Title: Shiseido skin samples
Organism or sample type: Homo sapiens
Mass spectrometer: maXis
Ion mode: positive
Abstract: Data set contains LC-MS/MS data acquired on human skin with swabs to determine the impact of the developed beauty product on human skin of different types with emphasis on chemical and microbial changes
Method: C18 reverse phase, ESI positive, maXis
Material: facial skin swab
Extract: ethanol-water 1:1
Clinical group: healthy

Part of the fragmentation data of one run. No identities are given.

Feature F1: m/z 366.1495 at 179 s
+++ [20-100%]:
366.152
++ [5-20%]:
291.094, 294.125
+ [0-5%]:
97.069, 151.974, 163.074, 167.064, 193.128, 234.132, 244.109, 258.118, 259.091, 265.862, 276.131, 277.092, 297.049, 304.130, 312.134, 315.087, 321.142, 329.151, 336.095, 338.915, 342.036, 346.076, 347.200, 358.244, 364.245

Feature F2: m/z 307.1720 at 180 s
+++ [20-100%]:
98.974, 139.047, 145.048, 181.053, 193.060, 209.067, 211.068, 215.035, 229.077, 241.125, 264.114, 284.078, 287.045, 289.918, 296.985, 305.160

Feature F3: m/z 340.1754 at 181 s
+++ [20-100%]:
340.179
+ [0-5%]:
89.056, 133.086, 135.089, 165.108, 166.085, 178.115, 188.095, 193.070, 207.055, 210.113, 239.085, 252.084, 296.932, 327.200, 337.165, 338.170, 338.675

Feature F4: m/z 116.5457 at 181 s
+++ [20-100%]:
77.060, 78.243, 115.005

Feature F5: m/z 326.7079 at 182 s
+++ [20-100%]:
89.058, 119.006, 133.085, 157.084, 158.998, 177.112, 202.102, 203.946, 221.140, 233.065, 287.054, 297.110
++ [5-20%]:
175.111, 177.007, 198.051, 211.089, 219.995, 222.137, 243.137, 248.110, 265.152, 279.034, 305.054, 309.072, 311.123, 325.169

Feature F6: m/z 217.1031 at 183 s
+++ [20-100%]:
217.106
++ [5-20%]:
184.026, 198.959, 207.054
+ [0-5%]:
157.080, 185.075, 195.111

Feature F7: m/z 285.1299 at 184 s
+++ [20-100%]:
107.047, 150.105, 156.892, 157.087, 209.060, 211.105, 228.057, 230.931, 239.153, 240.011, 241.934, 248.034, 260.946, 285.131
++ [5-20%]:
199.035, 250.864, 267.267

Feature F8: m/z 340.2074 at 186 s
+++ [20-100%]:
89.059, 133.087, 177.109, 239.149, 283.175
++ [5-20%]:
91.054, 134.092, 192.104, 195.125, 197.047, 222.951, 224.042, 242.900, 245.069, 254.247, 261.036, 265.170, 302.053, 311.182, 322.938, 324.160
+ [0-5%]:
94.071, 178.894

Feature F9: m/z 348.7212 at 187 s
+++ [20-100%]:
89.057, 90.063, 115.036, 123.116, 133.089, 148.104, 164.069, 170.056, 216.061, 221.138, 242.201, 245.071, 250.010, 254.138, 271.121, 271.165, 304.869, 305.018, 311.062, 318.193, 318.213, 320.891, 328.999, 332.204, 333.290, 347.064, 347.146, 347.211

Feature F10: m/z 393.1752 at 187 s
+++ [20-100%]:
119.082, 131.071, 143.070, 143.101, 177.038, 190.035, 199.180, 233.074, 237.949, 251.076, 253.077, 257.839, 258.102, 269.027, 274.118, 300.117, 321.117, 328.178, 338.878, 346.232, 349.086, 351.128, 359.672, 370.177, 370.664, 371.173, 381.178, 391.256

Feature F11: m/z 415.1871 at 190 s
+++ [20-100%]:
381.198, 392.185, 392.687, 393.187
++ [5-20%]:
189.050, 196.083, 207.054, 233.069, 251.077, 259.082, 277.101, 301.154, 303.110, 326.152, 348.163, 370.171, 372.022, 381.701, 384.221, 390.946, 393.689
+ [0-5%]:
122.022, 246.922, 264.118, 295.101, 329.203, 374.127, 385.130

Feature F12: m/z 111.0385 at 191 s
+++ [20-100%]:
88.025, 92.940, 97.028, 99.009
++ [5-20%]:
87.005

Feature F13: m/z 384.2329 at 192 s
+++ [20-100%]:
89.059, 133.086, 177.112
++ [5-20%]:
102.067, 117.090, 131.070, 134.088, 146.092, 155.099, 199.126, 221.139, 239.149, 283.176
+ [0-5%]:
87.044, 90.064, 124.077, 164.105, 175.098, 178.115, 195.120, 222.143, 243.153, 265.160, 327.201

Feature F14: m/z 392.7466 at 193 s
+++ [20-100%]:
89.059, 133.085, 177.113, 243.152, 283.174, 371.228
++ [5-20%]:
103.041, 156.099, 173.936, 178.114, 188.107, 189.047, 195.120, 195.148, 199.092, 199.127, 207.061, 210.116, 271.164, 287.074, 313.167, 318.194, 321.848, 324.113, 325.196, 384.737, 391.139, 391.201

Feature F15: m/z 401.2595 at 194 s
+++ [20-100%]:
89.061, 103.039, 133.087, 146.093, 166.084, 174.076, 177.115, 210.110, 217.104, 218.098, 229.037, 232.124, 232.151, 240.116, 249.119, 254.138, 276.151, 278.090, 286.010, 298.174, 321.127, 381.699, 393.251, 395.231
++ [5-20%]:
157.081, 185.126, 237.062, 306.150

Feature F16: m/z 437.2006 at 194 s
+++ [20-100%]:
85.023, 207.053, 233.070, 277.091, 292.114, 323.132, 370.170, 403.203, 413.109, 414.198, 414.691, 425.214, 430.880, 435.174, 435.245, 437.199
++ [5-20%]:
131.069, 189.043, 254.138, 259.089, 298.878, 339.294, 340.906, 403.119, 415.200, 416.851, 434.297, 435.216

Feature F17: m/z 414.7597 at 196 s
+++ [20-100%]:
89.060, 133.086, 177.111, 221.136
++ [5-20%]:
144.076, 166.090, 175.093, 178.114, 188.100, 199.123, 210.116, 232.126, 239.152, 243.151, 265.163, 283.172, 327.199, 349.181, 371.226, 406.246
+ [0-5%]:
87.044, 155.100, 164.107, 233.082, 252.171, 261.142, 310.095, 353.219

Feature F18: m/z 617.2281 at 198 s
+++ [20-100%]:
276.120, 320.110
++ [5-20%]:
277.124, 298.126, 321.112
+ [0-5%]:
233.069, 294.119, 299.130, 310.094, 418.187, 450.247, 466.216, 532.224, 545.214, 589.205

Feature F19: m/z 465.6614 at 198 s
+++ [20-100%]:
133.088, 175.091, 188.999, 191.049, 233.062, 234.053, 249.046, 252.128, 254.141, 292.080, 293.058, 298.129, 299.126, 310.095, 314.852, 331.823, 346.177, 392.830, 393.213, 406.033, 417.441, 423.185, 428.250, 446.160, 446.860, 449.024, 449.223, 450.070

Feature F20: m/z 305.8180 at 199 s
+++ [20-100%]:
196.083, 218.099, 233.069, 263.117, 305.822
++ [5-20%]:
130.034, 155.017, 161.069, 187.026, 207.055, 209.070, 211.045, 211.064, 219.096, 227.107, 230.186, 242.918, 247.084, 249.119, 259.094, 262.121, 263.157, 275.077, 277.091, 303.110, 303.243
+ [0-5%]:
251.074, 304.183

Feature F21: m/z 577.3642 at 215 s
+++ [20-100%]:
133.089, 134.086, 144.082, 177.110, 199.128, 222.153, 227.071, 233.064, 283.166, 283.241, 290.983, 299.089, 317.840, 342.113, 368.979, 370.189, 417.720, 428.837, 460.983, 479.259, 509.428, 522.253, 560.399, 562.399, 568.854, 569.332, 571.333, 572.324

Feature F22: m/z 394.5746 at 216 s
+++ [20-100%]:
89.058, 133.086, 155.096, 177.111
++ [5-20%]:
111.072, 115.074, 131.067, 134.087, 146.094, 166.088, 175.090, 178.113, 198.145, 210.111, 221.148, 222.136, 228.804, 232.128, 237.122, 239.143, 243.152, 254.910, 265.164, 283.174, 293.871, 309.190, 314.929, 327.211

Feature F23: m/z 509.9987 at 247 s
+++ [20-100%]:
89.058, 131.069, 133.088, 134.090, 151.082, 174.074, 221.139, 229.934, 254.866, 259.938, 276.153, 282.841, 312.829, 327.209, 329.129, 337.173, 377.979, 385.476, 423.935, 448.452, 473.841, 480.470, 497.837, 498.503, 498.606, 507.306, 507.493, 508.003

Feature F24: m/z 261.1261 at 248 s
+++ [20-100%]:
261.130
+ [0-5%]:
200.992, 202.106, 207.010, 230.113, 237.026, 237.060, 259.117

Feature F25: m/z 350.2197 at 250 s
+++ [20-100%]:
83.085, 135.115, 145.123, 173.119, 189.113, 195.140, 196.143, 213.146, 214.154, 247.087, 257.110, 277.215, 282.163, 287.116, 295.223, 296.233, 332.206, 333.171, 350.217
++ [5-20%]:
95.084, 97.062, 97.103, 107.057, 111.079, 125.093, 171.100, 209.116, 269.100

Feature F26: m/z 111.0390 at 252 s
+++ [20-100%]:
82.017, 87.005, 91.028, 97.008, 97.028
++ [5-20%]:
99.027, 99.103, 105.010

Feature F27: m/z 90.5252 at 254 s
+++ [20-100%]:
79.017, 83.010, 88.023

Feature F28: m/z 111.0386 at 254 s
+++ [20-100%]:
88.024, 88.521, 90.526, 92.522, 95.325, 97.028, 98.513, 99.532
+ [0-5%]:
99.609

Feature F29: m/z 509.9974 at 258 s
+++ [20-100%]:
89.059, 103.076, 133.086, 177.113, 283.178, 498.496, 507.295, 507.498, 507.796
++ [5-20%]:
134.092, 137.064, 147.104, 206.136, 219.122, 231.114, 277.093, 320.918, 375.933, 377.882, 397.867, 409.360, 454.951, 460.744, 469.252, 483.078, 507.558, 508.000, 508.291

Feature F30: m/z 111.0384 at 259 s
+++ [20-100%]:
79.019, 88.023, 91.017, 96.009
++ [5-20%]:
87.000, 97.990
